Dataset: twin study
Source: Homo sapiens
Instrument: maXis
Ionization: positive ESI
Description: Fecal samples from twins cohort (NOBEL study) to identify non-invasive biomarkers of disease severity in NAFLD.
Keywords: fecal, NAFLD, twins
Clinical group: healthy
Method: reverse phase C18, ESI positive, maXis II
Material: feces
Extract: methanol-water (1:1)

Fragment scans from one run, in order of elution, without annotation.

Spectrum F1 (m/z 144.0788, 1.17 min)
{pico 84.962 intens. 70; pico 102.013 intens. 107; pico 102.972 intens. 62; pico 117.067 intens. 115; pico 118.075 intens. 76; pico 122.017 intens. 59; pico 129.101 intens. 62; pico 130.039 intens. 62; pico 144.081 intens. 1000}

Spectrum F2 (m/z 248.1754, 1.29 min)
{pico 84.079 intens. 60; pico 86.089 intens. 78; pico 99.090 intens. 1000; pico 100.093 intens. 125; pico 153.067 intens. 100; pico 157.092 intens. 164; pico 169.082 intens. 71; pico 186.120 intens. 85; pico 200.136 intens. 121; pico 226.059 intens. 85; pico 232.973 intens. 82; pico 235.155 intens. 125; pico 235.178 intens. 64; pico 248.176 intens. 908}

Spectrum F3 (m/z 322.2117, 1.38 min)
{pico 98.081 intens. 38; pico 100.078 intens. 9; pico 104.057 intens. 10; pico 113.101 intens. 6; pico 143.116 intens. 103; pico 144.118 intens. 12; pico 158.106 intens. 16; pico 173.127 intens. 137; pico 174.132 intens. 7; pico 187.078 intens. 6; pico 239.141 intens. 6; pico 281.155 intens. 6; pico 320.185 intens. 8; pico 322.213 intens. 1000}

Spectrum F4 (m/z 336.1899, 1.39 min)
{pico 84.065 intens. 86; pico 127.086 intens. 112; pico 143.113 intens. 138; pico 159.111 intens. 325; pico 171.107 intens. 120; pico 187.107 intens. 844; pico 188.111 intens. 138; pico 215.101 intens. 1000; pico 227.180 intens. 96; pico 245.128 intens. 128; pico 261.106 intens. 91; pico 307.838 intens. 143; pico 313.686 intens. 96; pico 336.190 intens. 917}

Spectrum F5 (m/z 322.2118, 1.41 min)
{pico 98.082 intens. 234; pico 100.075 intens. 60; pico 118.098 intens. 21; pico 121.086 intens. 23; pico 143.047 intens. 23; pico 143.116 intens. 461; pico 144.119 intens. 29; pico 158.104 intens. 25; pico 159.103 intens. 20; pico 173.127 intens. 263; pico 174.133 intens. 57; pico 218.119 intens. 26; pico 301.108 intens. 30; pico 322.213 intens. 1000}

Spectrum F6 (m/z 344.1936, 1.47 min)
{pico 86.096 intens. 225; pico 129.007 intens. 76; pico 141.016 intens. 92; pico 174.090 intens. 103; pico 199.182 intens. 46; pico 210.958 intens. 80; pico 247.116 intens. 126; pico 262.888 intens. 88; pico 327.073 intens. 53; pico 344.195 intens. 1000}

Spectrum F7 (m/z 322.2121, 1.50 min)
{pico 84.077 intens. 25; pico 97.073 intens. 35; pico 98.082 intens. 127; pico 116.055 intens. 22; pico 122.093 intens. 22; pico 143.116 intens. 427; pico 144.082 intens. 28; pico 144.124 intens. 24; pico 153.101 intens. 22; pico 155.117 intens. 37; pico 157.096 intens. 24; pico 164.995 intens. 24; pico 173.126 intens. 311; pico 322.213 intens. 1000}

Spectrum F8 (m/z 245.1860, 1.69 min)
{pico 86.094 intens. 1000; pico 86.119 intens. 50; pico 87.097 intens. 54; pico 111.986 intens. 52; pico 121.021 intens. 42; pico 121.059 intens. 48; pico 199.148 intens. 44; pico 199.180 intens. 117; pico 215.023 intens. 48; pico 221.148 intens. 54; pico 245.187 intens. 914}

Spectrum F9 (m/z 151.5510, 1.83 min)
{pico 81.027 intens. 109; pico 107.047 intens. 176; pico 108.077 intens. 78; pico 109.075 intens. 105; pico 110.081 intens. 109; pico 111.005 intens. 74; pico 133.038 intens. 47; pico 137.082 intens. 1000}

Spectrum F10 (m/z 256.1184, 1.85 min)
{pico 88.037 intens. 100; pico 121.027 intens. 65; pico 137.091 intens. 68; pico 170.998 intens. 72; pico 173.080 intens. 79; pico 181.164 intens. 89; pico 184.022 intens. 72; pico 210.115 intens. 243; pico 219.095 intens. 77; pico 220.147 intens. 82; pico 221.114 intens. 68; pico 244.175 intens. 75; pico 252.950 intens. 79; pico 256.118 intens. 1000}

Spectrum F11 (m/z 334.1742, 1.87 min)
{pico 83.056 intens. 583; pico 94.066 intens. 533; pico 111.086 intens. 500; pico 113.067 intens. 650; pico 127.087 intens. 467; pico 146.098 intens. 450; pico 150.097 intens. 733; pico 157.094 intens. 1000; pico 170.071 intens. 650; pico 212.931 intens. 600; pico 215.138 intens. 667; pico 243.132 intens. 550; pico 301.140 intens. 500; pico 316.171 intens. 467}

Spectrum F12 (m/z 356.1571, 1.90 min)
{pico 116.068 intens. 104; pico 144.054 intens. 110; pico 155.089 intens. 83; pico 175.061 intens. 61; pico 176.016 intens. 80; pico 195.048 intens. 55; pico 200.141 intens. 61; pico 211.106 intens. 67; pico 227.107 intens. 101; pico 229.149 intens. 147; pico 307.077 intens. 128; pico 328.234 intens. 61; pico 341.195 intens. 92; pico 356.156 intens. 1000}

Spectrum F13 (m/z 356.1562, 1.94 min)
{pico 86.094 intens. 222; pico 129.099 intens. 77; pico 141.069 intens. 93; pico 166.053 intens. 105; pico 166.919 intens. 81; pico 199.106 intens. 97; pico 209.069 intens. 97; pico 214.073 intens. 77; pico 223.144 intens. 109; pico 254.890 intens. 89; pico 280.964 intens. 89; pico 295.156 intens. 81; pico 326.212 intens. 89; pico 356.158 intens. 1000}

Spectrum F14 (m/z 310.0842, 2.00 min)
{pico 86.068 intens. 98; pico 110.073 intens. 94; pico 143.007 intens. 94; pico 154.024 intens. 101; pico 169.005 intens. 94; pico 180.936 intens. 98; pico 184.081 intens. 125; pico 198.028 intens. 414; pico 199.039 intens. 185; pico 201.090 intens. 111; pico 203.082 intens. 135; pico 225.082 intens. 98; pico 272.129 intens. 88; pico 310.085 intens. 1000}

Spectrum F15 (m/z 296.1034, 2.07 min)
{pico 125.009 intens. 61; pico 136.076 intens. 466; pico 141.009 intens. 82; pico 152.026 intens. 79; pico 169.004 intens. 67; pico 170.036 intens. 64; pico 171.003 intens. 66; pico 176.112 intens. 58; pico 198.031 intens. 778; pico 199.029 intens. 61; pico 200.023 intens. 73; pico 248.017 intens. 64; pico 278.140 intens. 78; pico 296.104 intens. 1000}

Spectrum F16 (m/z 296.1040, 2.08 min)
{pico 81.068 intens. 38; pico 86.099 intens. 37; pico 125.013 intens. 41; pico 136.075 intens. 190; pico 141.009 intens. 66; pico 152.023 intens. 126; pico 169.004 intens. 39; pico 198.032 intens. 495; pico 199.033 intens. 59; pico 200.029 intens. 76; pico 231.170 intens. 41; pico 250.105 intens. 53; pico 283.171 intens. 37; pico 296.105 intens. 1000}

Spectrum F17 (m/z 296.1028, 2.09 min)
{pico 136.079 intens. 101; pico 137.083 intens. 52; pico 141.013 intens. 68; pico 154.022 intens. 47; pico 169.002 intens. 87; pico 170.033 intens. 58; pico 171.004 intens. 86; pico 185.122 intens. 89; pico 198.031 intens. 293; pico 200.024 intens. 87; pico 225.032 intens. 63; pico 279.231 intens. 73; pico 287.834 intens. 48; pico 296.102 intens. 1000}

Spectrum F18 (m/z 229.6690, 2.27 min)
{pico 84.078 intens. 606; pico 86.096 intens. 759; pico 101.106 intens. 365; pico 120.081 intens. 693; pico 129.105 intens. 613; pico 158.097 intens. 1000; pico 182.050 intens. 307; pico 183.096 intens. 350; pico 183.146 intens. 365; pico 198.097 intens. 285; pico 211.116 intens. 285; pico 214.086 intens. 365; pico 214.140 intens. 299; pico 228.079 intens. 372}

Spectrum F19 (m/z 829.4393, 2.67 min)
{pico 86.095 intens. 14; pico 89.055 intens. 13; pico 108.080 intens. 16; pico 120.080 intens. 12; pico 133.083 intens. 14; pico 159.093 intens. 17; pico 177.102 intens. 16; pico 199.180 intens. 13; pico 240.148 intens. 13; pico 603.744 intens. 12; pico 825.510 intens. 16; pico 825.734 intens. 15; pico 826.524 intens. 13; pico 829.440 intens. 1000}

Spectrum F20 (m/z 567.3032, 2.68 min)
{pico 87.042 intens. 78; pico 89.058 intens. 645; pico 95.046 intens. 93; pico 133.085 intens. 454; pico 155.067 intens. 75; pico 177.112 intens. 158; pico 251.078 intens. 99; pico 261.124 intens. 66; pico 305.153 intens. 83; pico 331.175 intens. 113; pico 564.289 intens. 620; pico 564.792 intens. 349; pico 565.293 intens. 131; pico 567.300 intens. 1000}

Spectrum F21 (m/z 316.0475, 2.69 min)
{pico 86.097 intens. 147; pico 125.013 intens. 329; pico 141.010 intens. 622; pico 152.025 intens. 759; pico 154.023 intens. 229; pico 169.004 intens. 996; pico 170.035 intens. 289; pico 171.000 intens. 426; pico 172.032 intens. 157; pico 182.099 intens. 145; pico 187.058 intens. 170; pico 198.031 intens. 1000; pico 199.034 intens. 187; pico 200.028 intens. 294}

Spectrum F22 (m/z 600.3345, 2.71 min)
{pico 86.093 intens. 174; pico 87.042 intens. 192; pico 89.057 intens. 1000; pico 133.086 intens. 721; pico 134.088 intens. 184; pico 177.109 intens. 301; pico 228.135 intens. 174; pico 261.131 intens. 224; pico 287.140 intens. 192; pico 305.156 intens. 238; pico 349.182 intens. 329; pico 393.212 intens. 422; pico 437.235 intens. 293; pico 481.269 intens. 170}

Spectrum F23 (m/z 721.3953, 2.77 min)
{pico 87.041 intens. 141; pico 89.058 intens. 629; pico 133.083 intens. 394; pico 177.110 intens. 304; pico 327.202 intens. 99; pico 393.208 intens. 133; pico 481.261 intens. 118; pico 525.290 intens. 111; pico 710.401 intens. 110; pico 718.381 intens. 442; pico 718.885 intens. 264; pico 719.377 intens. 111; pico 719.888 intens. 109; pico 721.389 intens. 1000}

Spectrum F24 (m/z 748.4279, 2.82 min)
{pico 155.116 intens. 75; pico 279.171 intens. 248; pico 428.254 intens. 1000; pico 429.258 intens. 251}

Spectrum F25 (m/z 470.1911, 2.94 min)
{pico 97.075 intens. 68; pico 132.077 intens. 70; pico 163.077 intens. 87; pico 188.115 intens. 432; pico 218.135 intens. 86; pico 232.139 intens. 76; pico 240.121 intens. 67; pico 258.159 intens. 95; pico 263.123 intens. 95; pico 274.152 intens. 78; pico 323.194 intens. 67; pico 345.141 intens. 266; pico 398.205 intens. 1000; pico 399.211 intens. 198}

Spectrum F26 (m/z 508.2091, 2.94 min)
{pico 86.103 intens. 61; pico 91.052 intens. 59; pico 148.065 intens. 59; pico 149.099 intens. 62; pico 199.180 intens. 94; pico 245.189 intens. 56; pico 262.162 intens. 68; pico 279.166 intens. 192; pico 381.705 intens. 57; pico 428.257 intens. 1000; pico 429.251 intens. 180; pico 430.258 intens. 83; pico 488.312 intens. 59; pico 508.212 intens. 65}

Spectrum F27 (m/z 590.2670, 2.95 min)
{pico 264.101 intens. 119; pico 265.112 intens. 314; pico 277.110 intens. 118; pico 279.130 intens. 920; pico 280.129 intens. 200; pico 292.134 intens. 181; pico 294.151 intens. 143; pico 307.159 intens. 171; pico 412.175 intens. 242; pico 413.185 intens. 149; pico 455.233 intens. 1000; pico 456.239 intens. 415; pico 587.287 intens. 175; pico 590.262 intens. 244}

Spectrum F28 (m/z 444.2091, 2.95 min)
{pico 103.052 intens. 132; pico 134.094 intens. 157; pico 210.111 intens. 247; pico 221.129 intens. 129; pico 233.127 intens. 242; pico 238.104 intens. 541; pico 239.138 intens. 151; pico 263.139 intens. 1000; pico 267.132 intens. 723; pico 323.115 intens. 214; pico 388.221 intens. 137; pico 398.209 intens. 305; pico 411.212 intens. 179; pico 416.223 intens. 289}

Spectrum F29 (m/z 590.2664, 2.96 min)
{pico 248.084 intens. 107; pico 264.099 intens. 89; pico 265.111 intens. 192; pico 279.126 intens. 1000; pico 280.129 intens. 268; pico 292.140 intens. 87; pico 294.155 intens. 100; pico 307.157 intens. 214; pico 412.177 intens. 120; pico 414.188 intens. 103; pico 455.233 intens. 736; pico 456.238 intens. 214; pico 587.283 intens. 94; pico 590.265 intens. 189}

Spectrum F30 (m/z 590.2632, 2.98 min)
{pico 235.077 intens. 95; pico 237.090 intens. 102; pico 251.101 intens. 140; pico 265.110 intens. 130; pico 279.129 intens. 1000; pico 280.129 intens. 97; pico 292.130 intens. 111; pico 294.151 intens. 101; pico 307.158 intens. 151; pico 412.179 intens. 111; pico 413.176 intens. 177; pico 455.234 intens. 854; pico 456.233 intens. 213; pico 590.266 intens. 159}

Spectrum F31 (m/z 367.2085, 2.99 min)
{pico 81.035 intens. 72; pico 106.063 intens. 91; pico 132.078 intens. 52; pico 148.073 intens. 72; pico 152.024 intens. 54; pico 166.085 intens. 79; pico 193.118 intens. 54; pico 195.120 intens. 55; pico 200.154 intens. 54; pico 259.117 intens. 55; pico 273.159 intens. 96; pico 291.173 intens. 83; pico 365.197 intens. 67; pico 367.208 intens. 1000}

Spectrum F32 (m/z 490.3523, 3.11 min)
{pico 121.065 intens. 56; pico 133.098 intens. 28; pico 161.132 intens. 114; pico 255.210 intens. 64; pico 273.220 intens. 71; pico 383.294 intens. 54; pico 412.322 intens. 142; pico 430.332 intens. 637; pico 431.335 intens. 170; pico 472.342 intens. 92; pico 473.352 intens. 32; pico 490.353 intens. 1000}

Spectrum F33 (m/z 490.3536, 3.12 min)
{pico 121.064 intens. 36; pico 161.133 intens. 103; pico 255.210 intens. 60; pico 273.221 intens. 81; pico 383.296 intens. 68; pico 412.323 intens. 121; pico 413.326 intens. 34; pico 430.332 intens. 633; pico 431.337 intens. 170; pico 472.346 intens. 94; pico 473.345 intens. 25; pico 490.353 intens. 1000}

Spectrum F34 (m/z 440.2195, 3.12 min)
{pico 97.066 intens. 106; pico 97.079 intens. 159; pico 98.075 intens. 96; pico 113.070 intens. 151; pico 128.086 intens. 91; pico 211.121 intens. 119; pico 231.111 intens. 104; pico 263.139 intens. 331; pico 264.142 intens. 99; pico 272.140 intens. 121; pico 274.153 intens. 131; pico 319.129 intens. 447; pico 422.204 intens. 146; pico 440.222 intens. 1000}

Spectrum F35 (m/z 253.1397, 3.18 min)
{pico 97.026 intens. 56; pico 139.112 intens. 155; pico 154.081 intens. 80; pico 180.052 intens. 80; pico 211.055 intens. 96; pico 245.153 intens. 104; pico 253.142 intens. 1000}

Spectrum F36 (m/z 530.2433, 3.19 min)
{pico 248.087 intens. 90; pico 250.084 intens. 62; pico 262.095 intens. 116; pico 263.102 intens. 72; pico 279.128 intens. 963; pico 280.129 intens. 198; pico 294.153 intens. 253; pico 295.157 intens. 165; pico 353.178 intens. 68; pico 395.212 intens. 1000; pico 396.218 intens. 231; pico 411.198 intens. 75; pico 419.189 intens. 53; pico 530.244 intens. 163}

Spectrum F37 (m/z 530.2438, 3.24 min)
{pico 235.085 intens. 48; pico 237.090 intens. 59; pico 251.102 intens. 43; pico 278.134 intens. 53; pico 279.128 intens. 1000; pico 280.130 intens. 136; pico 294.153 intens. 193; pico 295.155 intens. 100; pico 352.153 intens. 53; pico 395.214 intens. 535; pico 396.216 intens. 170; pico 530.243 intens. 106}

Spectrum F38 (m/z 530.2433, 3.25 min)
{pico 196.066 intens. 102; pico 209.077 intens. 48; pico 250.092 intens. 48; pico 251.098 intens. 53; pico 252.104 intens. 57; pico 261.092 intens. 53; pico 262.103 intens. 70; pico 279.127 intens. 1000; pico 280.132 intens. 135; pico 294.151 intens. 138; pico 295.151 intens. 125; pico 395.214 intens. 647; pico 396.214 intens. 135; pico 530.242 intens. 238}

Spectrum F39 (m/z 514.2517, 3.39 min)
{pico 279.130 intens. 659; pico 280.131 intens. 145; pico 294.152 intens. 156; pico 295.161 intens. 155; pico 395.213 intens. 1000; pico 396.218 intens. 208; pico 397.217 intens. 50; pico 514.252 intens. 131}

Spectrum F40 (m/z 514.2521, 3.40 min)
{pico 252.107 intens. 45; pico 279.129 intens. 812; pico 280.133 intens. 154; pico 294.153 intens. 186; pico 295.156 intens. 114; pico 395.214 intens. 1000; pico 396.218 intens. 230; pico 514.251 intens. 138}

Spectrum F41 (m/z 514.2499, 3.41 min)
{pico 279.129 intens. 632; pico 280.133 intens. 106; pico 294.151 intens. 123; pico 295.157 intens. 91; pico 395.212 intens. 1000; pico 396.217 intens. 189; pico 514.248 intens. 137}

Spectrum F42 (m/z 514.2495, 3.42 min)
{pico 279.128 intens. 518; pico 280.133 intens. 98; pico 294.154 intens. 144; pico 395.213 intens. 1000; pico 396.217 intens. 239; pico 397.221 intens. 43; pico 514.248 intens. 146}

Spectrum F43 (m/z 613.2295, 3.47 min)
{pico 209.076 intens. 42; pico 292.075 intens. 103; pico 308.140 intens. 55; pico 423.115 intens. 160; pico 424.114 intens. 81; pico 456.116 intens. 68; pico 462.127 intens. 181; pico 463.134 intens. 96; pico 481.153 intens. 99; pico 553.167 intens. 42; pico 570.172 intens. 127; pico 571.179 intens. 48; pico 611.199 intens. 51; pico 613.232 intens. 1000}

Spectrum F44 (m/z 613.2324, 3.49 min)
{pico 403.114 intens. 52; pico 423.112 intens. 375; pico 424.109 intens. 100; pico 462.132 intens. 313; pico 463.124 intens. 149; pico 481.113 intens. 52; pico 481.142 intens. 59; pico 523.151 intens. 54; pico 549.194 intens. 56; pico 570.180 intens. 348; pico 571.182 intens. 86; pico 573.241 intens. 53; pico 574.241 intens. 63; pico 613.233 intens. 1000}

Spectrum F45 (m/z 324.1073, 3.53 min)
{pico 99.043 intens. 134; pico 139.890 intens. 134; pico 173.134 intens. 199; pico 210.127 intens. 134; pico 227.063 intens. 124; pico 234.112 intens. 169; pico 252.064 intens. 139; pico 269.086 intens. 154; pico 293.102 intens. 134; pico 294.080 intens. 209; pico 294.285 intens. 179; pico 303.068 intens. 438; pico 315.107 intens. 134; pico 324.110 intens. 1000}

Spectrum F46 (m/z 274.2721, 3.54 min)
{pico 84.078 intens. 47; pico 88.076 intens. 45; pico 89.081 intens. 64; pico 106.086 intens. 71; pico 199.107 intens. 64; pico 239.055 intens. 59; pico 256.264 intens. 106; pico 274.275 intens. 1000}

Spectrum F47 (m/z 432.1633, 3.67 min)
{pico 129.033 intens. 180; pico 131.083 intens. 176; pico 161.077 intens. 169; pico 233.077 intens. 240; pico 245.078 intens. 442; pico 246.086 intens. 210; pico 255.120 intens. 180; pico 277.101 intens. 210; pico 294.130 intens. 236; pico 323.105 intens. 198; pico 341.117 intens. 1000; pico 414.155 intens. 225; pico 414.297 intens. 288; pico 432.159 intens. 547}

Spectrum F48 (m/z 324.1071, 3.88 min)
{pico 155.036 intens. 172; pico 180.035 intens. 187; pico 184.053 intens. 293; pico 207.028 intens. 167; pico 212.043 intens. 1000; pico 213.049 intens. 475; pico 253.158 intens. 207; pico 269.077 intens. 172; pico 281.089 intens. 369; pico 286.089 intens. 197; pico 294.018 intens. 182; pico 307.102 intens. 197; pico 315.330 intens. 293; pico 322.063 intens. 742}

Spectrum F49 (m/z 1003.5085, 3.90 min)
{pico 423.111 intens. 68; pico 462.131 intens. 213; pico 463.142 intens. 61; pico 478.204 intens. 81; pico 505.151 intens. 48; pico 570.177 intens. 302; pico 571.181 intens. 139; pico 572.186 intens. 43; pico 610.227 intens. 60; pico 613.234 intens. 1000; pico 614.237 intens. 357; pico 615.229 intens. 44}

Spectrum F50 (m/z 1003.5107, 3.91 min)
{pico 423.116 intens. 44; pico 435.148 intens. 46; pico 462.132 intens. 205; pico 463.135 intens. 56; pico 478.202 intens. 94; pico 570.177 intens. 328; pico 571.181 intens. 112; pico 613.232 intens. 1000; pico 614.235 intens. 339; pico 615.234 intens. 65}

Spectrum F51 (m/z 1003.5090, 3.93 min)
{pico 308.145 intens. 66; pico 435.142 intens. 48; pico 462.132 intens. 245; pico 463.136 intens. 55; pico 478.199 intens. 106; pico 570.177 intens. 402; pico 571.180 intens. 117; pico 572.188 intens. 41; pico 610.223 intens. 59; pico 613.231 intens. 1000; pico 614.236 intens. 389; pico 615.244 intens. 70}

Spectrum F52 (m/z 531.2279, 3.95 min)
{pico 234.081 intens. 125; pico 279.116 intens. 131; pico 294.128 intens. 151; pico 350.194 intens. 178; pico 378.187 intens. 467; pico 379.125 intens. 132; pico 380.126 intens. 266; pico 394.181 intens. 1000; pico 396.194 intens. 134; pico 397.133 intens. 146; pico 488.174 intens. 164; pico 489.180 intens. 345; pico 490.185 intens. 134; pico 531.224 intens. 149}

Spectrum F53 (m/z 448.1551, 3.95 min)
{pico 123.024 intens. 1000; pico 136.040 intens. 379; pico 165.063 intens. 202; pico 185.076 intens. 187; pico 204.063 intens. 217; pico 212.087 intens. 207; pico 213.073 intens. 232; pico 214.068 intens. 862; pico 269.057 intens. 409; pico 295.108 intens. 232; pico 315.207 intens. 276; pico 320.112 intens. 217; pico 360.122 intens. 305; pico 361.117 intens. 236}

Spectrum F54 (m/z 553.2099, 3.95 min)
{pico 120.045 intens. 53; pico 135.963 intens. 58; pico 161.120 intens. 57; pico 234.146 intens. 62; pico 276.219 intens. 55; pico 328.856 intens. 53; pico 402.109 intens. 314; pico 410.095 intens. 67; pico 423.108 intens. 96; pico 423.129 intens. 79; pico 510.154 intens. 549; pico 511.154 intens. 211; pico 512.153 intens. 86; pico 553.214 intens. 1000}

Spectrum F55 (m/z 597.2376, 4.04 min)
{pico 292.077 intens. 37; pico 388.126 intens. 65; pico 407.119 intens. 370; pico 408.120 intens. 135; pico 440.113 intens. 69; pico 441.121 intens. 37; pico 462.131 intens. 135; pico 463.140 intens. 40; pico 465.159 intens. 90; pico 489.150 intens. 38; pico 554.178 intens. 271; pico 555.189 intens. 103; pico 594.221 intens. 40; pico 597.238 intens. 1000}

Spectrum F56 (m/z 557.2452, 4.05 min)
{pico 109.043 intens. 68; pico 238.102 intens. 69; pico 292.080 intens. 118; pico 294.128 intens. 155; pico 306.126 intens. 66; pico 308.143 intens. 277; pico 309.148 intens. 65; pico 427.182 intens. 84; pico 436.193 intens. 305; pico 437.195 intens. 65; pico 438.208 intens. 1000; pico 439.211 intens. 216; pico 515.201 intens. 102; pico 557.247 intens. 687}

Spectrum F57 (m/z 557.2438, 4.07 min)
{pico 109.043 intens. 74; pico 292.076 intens. 118; pico 294.130 intens. 119; pico 306.127 intens. 140; pico 308.143 intens. 272; pico 309.145 intens. 67; pico 422.140 intens. 60; pico 427.182 intens. 88; pico 436.189 intens. 255; pico 437.198 intens. 80; pico 438.209 intens. 1000; pico 439.212 intens. 182; pico 440.232 intens. 99; pico 557.245 intens. 698}

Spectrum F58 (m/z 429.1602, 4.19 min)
{pico 123.023 intens. 222; pico 165.068 intens. 64; pico 185.075 intens. 123; pico 216.087 intens. 64; pico 245.081 intens. 66; pico 251.109 intens. 63; pico 264.118 intens. 118; pico 266.133 intens. 90; pico 290.116 intens. 68; pico 294.128 intens. 429; pico 320.108 intens. 269; pico 338.117 intens. 251; pico 341.120 intens. 170; pico 429.162 intens. 1000}

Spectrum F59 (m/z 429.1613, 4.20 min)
{pico 108.043 intens. 271; pico 123.024 intens. 467; pico 165.068 intens. 370; pico 183.059 intens. 246; pico 185.073 intens. 283; pico 249.101 intens. 178; pico 250.103 intens. 204; pico 251.108 intens. 294; pico 264.118 intens. 660; pico 265.124 intens. 221; pico 266.134 intens. 222; pico 294.127 intens. 687; pico 338.120 intens. 380; pico 429.160 intens. 1000}

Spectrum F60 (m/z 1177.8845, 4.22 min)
{pico 215.179 intens. 43; pico 247.168 intens. 47; pico 339.267 intens. 76; pico 357.278 intens. 1000; pico 358.282 intens. 245; pico 375.289 intens. 76; pico 785.593 intens. 290; pico 786.596 intens. 123}
